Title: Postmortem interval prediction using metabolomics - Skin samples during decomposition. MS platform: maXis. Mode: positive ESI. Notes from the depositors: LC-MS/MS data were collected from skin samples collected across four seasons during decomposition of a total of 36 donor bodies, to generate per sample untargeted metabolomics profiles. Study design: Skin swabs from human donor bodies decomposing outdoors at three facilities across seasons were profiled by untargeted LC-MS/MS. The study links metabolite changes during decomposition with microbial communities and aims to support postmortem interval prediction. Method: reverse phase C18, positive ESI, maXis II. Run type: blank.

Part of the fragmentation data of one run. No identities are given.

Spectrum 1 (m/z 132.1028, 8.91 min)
86.0904 27%, 132.1042 100%

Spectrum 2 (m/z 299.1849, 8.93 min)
110.0375 7%, 125.1387 24%, 180.1343 20%, 213.0930 19%, 233.0862 16%, 255.1557 11%, 256.2242 16%, 265.1456 26%
279.2362 19%, 282.2496 13%, 294.9442 5%, 296.8594 9%, 299.1884 100%

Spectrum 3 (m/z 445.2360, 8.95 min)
132.1000 26%, 193.0058 16%, 233.0561 9%, 259.0340 43%, 277.0166 15%, 281.1313 11%, 333.1153 18%, 343.1623 15%
362.8934 13%, 371.1495 19%, 404.1006 15%, 443.3206 24%, 443.3411 28%, 443.3841 5%, 445.2303 100%

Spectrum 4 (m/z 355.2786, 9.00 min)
222.0341 8%, 353.2311 5%, 353.2745 5%, 355.2802 100%

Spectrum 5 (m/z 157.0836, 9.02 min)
156.1374 11%, 156.4518 5%, 157.0832 100%, 157.2028 3%

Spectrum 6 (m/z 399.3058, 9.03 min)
102.0818 9%, 199.0666 9%, 274.1801 13%, 295.2996 11%, 337.0917 13%, 339.1347 7%, 355.1913 9%, 382.2408 9%
399.3098 100%

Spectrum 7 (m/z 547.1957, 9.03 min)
123.1012 19%, 196.9731 10%, 231.0528 14%, 233.0776 67%, 234.1002 16%, 237.2289 16%, 260.1557 7%, 261.0968 12%
279.1513 14%, 335.4044 15%, 337.0119 11%, 337.0604 18%, 337.1010 100%, 338.1118 64%, 338.3494 5%, 339.0857 16%
340.1046 10%, 366.7905 13%, 377.3124 5%, 402.0229 6%, 417.3193 10%

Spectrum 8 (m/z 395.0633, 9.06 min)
132.0998 15%, 139.1142 12%, 195.1228 10%, 253.0461 8%, 337.0508 12%, 337.1079 100%, 338.0656 14%, 338.1086 25%
376.2221 8%, 393.2065 10%, 393.3426 10%, 393.3604 9%

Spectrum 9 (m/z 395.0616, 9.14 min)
195.1115 6%, 195.1277 8%, 200.9777 19%, 334.3073 8%, 337.1042 100%, 337.2865 15%, 355.0354 8%, 355.9114 6%
360.2034 18%, 393.2606 15%

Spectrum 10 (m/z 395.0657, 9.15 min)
82.9416 7%, 171.1223 12%, 195.1298 11%, 226.1049 8%, 228.0879 10%, 250.0731 4%, 261.1688 11%, 326.0532 8%
337.0985 100%, 338.0248 12%, 338.1070 43%, 339.1332 9%, 359.1890 11%, 377.3370 15%, 379.3561 7%, 393.2227 12%

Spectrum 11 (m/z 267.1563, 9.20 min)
129.0341 20%, 132.0938 18%, 171.1376 17%, 209.1232 14%, 249.1430 12%, 249.2574 5%, 265.2196 15%, 267.1540 100%

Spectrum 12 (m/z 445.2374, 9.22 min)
97.1035 39%, 179.0449 10%, 179.0714 50%, 232.0424 39%, 259.0244 31%, 279.1972 33%, 289.1821 36%, 295.2055 25%
301.1914 34%, 311.1968 33%, 333.1016 87%, 371.1667 22%, 372.1086 19%, 389.1623 33%, 390.1931 17%, 399.3212 13%
443.3171 65%, 443.3437 100%

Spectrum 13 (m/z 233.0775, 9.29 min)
174.0978 72%, 185.9039 100%, 210.0724 28%

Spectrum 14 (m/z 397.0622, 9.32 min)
137.1279 15%, 148.0908 6%, 191.0769 18%, 201.1657 15%, 242.1555 8%, 285.1221 8%, 327.0873 6%, 336.4095 4%
337.1032 100%, 338.1132 32%, 339.1060 15%, 341.2189 13%, 345.2101 11%, 355.1897 17%

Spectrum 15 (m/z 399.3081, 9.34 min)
138.9315 6%, 296.3027 10%, 299.1587 19%, 337.1023 16%, 338.1061 26%, 339.0864 10%, 340.0914 15%, 342.1611 15%
355.1958 4%, 371.0684 11%, 397.2746 7%, 399.3056 100%

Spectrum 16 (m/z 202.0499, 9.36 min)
93.0687 12%, 139.9434 4%, 156.1498 8%, 202.0494 100%

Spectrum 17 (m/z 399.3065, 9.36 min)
184.0672 14%, 215.0276 51%, 236.9569 56%, 243.1642 57%, 282.2746 47%, 336.9934 52%, 337.0309 29%, 337.0997 41%
338.1074 100%, 340.1077 37%, 397.2760 23%

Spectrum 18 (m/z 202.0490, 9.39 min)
87.0184 20%, 202.0486 100%

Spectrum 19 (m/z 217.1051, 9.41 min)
151.8931 11%, 174.9489 4%, 184.0996 12%, 192.9649 8%, 198.0381 10%, 199.1268 16%, 199.1720 8%, 217.1078 100%

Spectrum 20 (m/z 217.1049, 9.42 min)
217.1030 100%, 217.1821 5%

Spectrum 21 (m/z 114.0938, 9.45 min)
113.1003 20%, 114.0310 12%, 114.0899 100%

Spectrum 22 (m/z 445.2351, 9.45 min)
179.0475 15%, 179.0668 17%, 183.2153 13%, 244.9906 14%, 259.0375 8%, 295.2132 16%, 296.0729 9%, 315.0859 25%
316.1035 9%, 317.0037 7%, 329.2706 10%, 333.1053 9%, 371.1760 17%, 371.7712 5%, 389.1802 18%, 443.1619 11%
443.3375 39%, 445.2310 100%

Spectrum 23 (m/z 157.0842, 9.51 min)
94.3617 7%, 102.0910 28%, 157.0855 100%

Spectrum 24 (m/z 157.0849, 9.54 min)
115.9621 14%, 138.1454 10%, 157.0821 100%

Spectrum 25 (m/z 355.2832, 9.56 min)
148.8427 9%, 179.0665 6%, 189.1195 10%, 317.0960 13%, 353.2723 11%, 355.2856 100%

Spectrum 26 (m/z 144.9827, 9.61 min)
103.9548 7%, 121.9493 9%, 121.9698 100%, 122.9764 7%, 127.0853 10%, 144.9801 71%

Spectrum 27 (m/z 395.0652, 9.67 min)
133.0780 17%, 174.9953 11%, 195.0947 9%, 195.1238 19%, 259.1772 18%, 283.2335 13%, 304.0812 5%, 334.2970 13%
337.1092 100%, 338.0359 7%, 338.0664 9%, 338.1185 18%, 339.1080 4%, 359.2073 15%, 377.3123 13%, 393.1381 16%

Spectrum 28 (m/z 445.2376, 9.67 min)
177.0200 17%, 179.0744 11%, 183.9674 25%, 220.1832 5%, 223.0370 10%, 273.0037 14%, 309.1600 13%, 315.1029 19%
333.0700 6%, 337.0995 19%, 343.1547 22%, 389.1561 17%, 390.1536 11%, 443.2658 23%, 443.3390 12%, 445.2355 100%

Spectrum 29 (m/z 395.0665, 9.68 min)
190.9511 11%, 195.1172 17%, 201.0786 12%, 237.2402 4%, 336.1631 11%, 337.1081 100%, 338.0558 6%, 338.1124 7%
365.0329 8%, 377.3334 18%, 378.3324 17%, 393.2805 11%, 393.3253 13%

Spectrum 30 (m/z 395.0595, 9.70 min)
125.0975 16%, 188.0890 8%, 195.1239 21%, 270.2319 7%, 337.0272 24%, 337.0580 20%, 337.1099 100%, 337.2076 5%
338.1012 33%, 339.1148 4%, 377.3220 14%, 392.0122 15%

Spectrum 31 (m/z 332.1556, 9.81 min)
105.0305 16%, 149.0214 9%, 149.0631 100%, 296.1649 9%, 330.1748 10%

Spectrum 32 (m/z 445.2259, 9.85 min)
234.0812 30%, 259.0457 18%, 315.0608 29%, 333.1090 30%, 334.0876 15%, 343.1318 11%, 389.1717 11%, 399.2096 12%
417.0777 25%, 443.1270 9%, 443.2111 18%, 443.2667 11%, 443.3237 100%

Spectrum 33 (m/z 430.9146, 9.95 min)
90.9750 7%, 158.9596 11%, 200.0826 8%, 226.8939 5%, 226.9484 100%, 227.0467 2%, 227.9604 6%, 228.9344 6%
228.9517 7%, 294.9385 12%, 309.0889 9%, 310.1565 2%, 362.9124 5%, 365.1397 6%, 380.8833 4%, 410.8593 2%
410.9738 5%, 429.1018 5%

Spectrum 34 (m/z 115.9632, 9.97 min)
90.9506 12%, 94.0442 14%, 95.9397 11%, 98.9618 12%, 106.9420 11%, 110.9596 8%, 113.9599 18%, 115.9654 100%

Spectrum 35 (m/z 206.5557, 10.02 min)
84.9567 28%, 105.0341 100%, 120.9873 5%, 125.9586 10%, 125.9819 15%, 143.9957 11%, 157.0341 4%, 161.9821 20%
162.0015 37%, 163.0976 14%, 165.1175 11%, 176.9844 13%, 179.0329 10%, 182.9466 10%, 196.9741 8%, 200.9485 14%
200.9685 11%
